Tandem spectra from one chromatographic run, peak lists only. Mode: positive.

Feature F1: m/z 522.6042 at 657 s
270.317 39
519.573 30
520.550 55
520.591 175
522.604 999

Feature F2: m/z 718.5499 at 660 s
148.997 97
184.074 54
263.243 57
339.291 74
478.337 93
575.510 190
576.520 72
577.526 999
578.530 383
579.531 83
601.523 118
602.532 64
623.512 144
715.569 51

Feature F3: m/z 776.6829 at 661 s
146.983 712
184.074 150
446.405 227
538.454 285
539.458 103
575.511 388
576.514 120
597.491 654
598.495 215
721.487 658
722.494 212
723.500 80
758.680 99
776.687 999

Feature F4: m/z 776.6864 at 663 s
86.097 92
146.983 999
184.075 118
446.406 262
520.442 87
538.453 339
575.509 386
576.511 97
597.492 686
598.500 196
599.511 87
721.488 658
722.490 217
776.687 971

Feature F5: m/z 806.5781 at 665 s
86.098 74
146.983 999
601.526 260
602.534 118
603.541 100
623.510 604
624.513 267
625.525 222
747.504 493
748.508 225
749.513 224
802.705 106
803.707 145
806.580 889

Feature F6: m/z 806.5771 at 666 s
146.983 999
601.525 252
602.530 94
603.538 131
623.509 537
624.512 251
625.521 185
747.503 548
748.509 279
749.518 215
750.518 125
802.704 112
803.706 151
806.578 923

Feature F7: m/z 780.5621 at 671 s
146.983 152
184.075 999
185.079 39
575.511 39
597.494 67
599.508 33
721.488 70
722.490 35
723.503 30
777.692 32
780.561 101

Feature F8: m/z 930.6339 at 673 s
117.094 41
184.075 94
229.140 34
335.224 33
475.295 46
591.382 41
649.416 50
707.454 36
765.515 34
927.740 164
928.152 55
928.663 71
928.745 133
930.630 999

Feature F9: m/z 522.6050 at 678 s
270.318 60
520.593 93
522.604 999

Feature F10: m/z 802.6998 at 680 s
146.984 837
446.405 224
520.442 139
538.454 200
539.460 118
601.525 317
602.534 100
603.536 99
623.509 631
624.513 150
747.499 472
748.510 185
749.516 122
802.702 999

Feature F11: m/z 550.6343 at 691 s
298.348 42
548.588 28
550.635 999

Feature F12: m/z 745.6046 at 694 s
148.999 285
195.103 102
463.219 57
467.382 64
489.361 122
601.528 181
602.528 57
603.544 168
621.489 110
623.506 175
624.514 60
743.467 178
743.615 73
745.603 999

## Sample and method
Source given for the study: food metagenome
Instrument: maXis
Material: White_potato_from_fresh_mashed_made_with_milk
Extract: ethanol
Method: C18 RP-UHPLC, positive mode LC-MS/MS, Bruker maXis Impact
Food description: potato puree
Project: GFOP - Food - Plate22 grain complex
